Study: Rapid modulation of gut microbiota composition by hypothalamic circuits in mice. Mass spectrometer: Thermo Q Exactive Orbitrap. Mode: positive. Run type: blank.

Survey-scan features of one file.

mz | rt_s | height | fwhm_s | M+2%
83.072 | 1786 | 3.0e4 | 61 | -
144.977 | 1786 | 2.0e4 | 45 | -
312.802 | 1786 | 1.4e4 | 33 | -
360.782 | 1786 | 1.3e4 | 36 | -
228.919 | 1786 | 1.2e4 | 49 | -
60.045 | 1789 | 3.0e5 | 19 | -
180.067 | 1789 | 1.3e4 | 71 | -
181.992 | 1789 | 1.2e4 | 39 | -
140.093 | 1796 | 9.0e3 | 36 | -
79.990 | 1799 | 2.5e5 | 23 | -
185.989 | 1799 | 2.3e4 | 52 | -
87.092 | 1799 | 1.7e4 | 39 | -
100.087 | 1799 | 1.4e4 | 36 | -
224.988 | 1799 | 9.8e3 | 26 | -
356.787 | 1802 | 1.5e4 | 49 | -
263.821 | 1802 | 1.3e4 | 23 | -
67.042 | 1805 | 2.5e5 | 19 | -
201.914 | 1805 | 8.7e3 | 32 | -
170.117 | 1809 | 1.3e4 | 26 | -
70.065 | 1809 | 1.1e4 | 36 | -
123.100 | 1809 | 1.0e4 | 29 | -
83.080 | 1812 | 1.3e5 | 26 | -
81.026 | 1812 | 2.9e4 | 26 | -
367.803 | 1812 | 1.3e4 | 13 | -
95.024 | 1812 | 1.1e4 | 16 | -
174.082 | 1812 | 1.1e4 | 16 | -
84.044 | 1815 | 3.9e4 | 16 | -
134.071 | 1815 | 1.8e4 | 91 | -
131.043 | 1815 | 1.4e4 | 36 | -
79.990 | 1818 | 3.0e5 | 23 | -
305.157 | 1818 | 1.5e4 | 71 | -
165.102 | 1818 | 1.5e4 | 52 | -
229.199 | 1818 | 1.2e4 | 32 | -
178.881 | 1818 | 1.2e4 | 39 | -
138.055 | 1818 | 1.0e4 | 32 | -
60.045 | 1822 | 2.8e5 | 29 | -
126.128 | 1822 | 1.1e4 | 29 | -
105.045 | 1822 | 1.0e4 | 26 | -
83.040 | 1825 | 1.5e5 | 68 | -
780.348 | 1825 | 1.3e4 | 29 | -
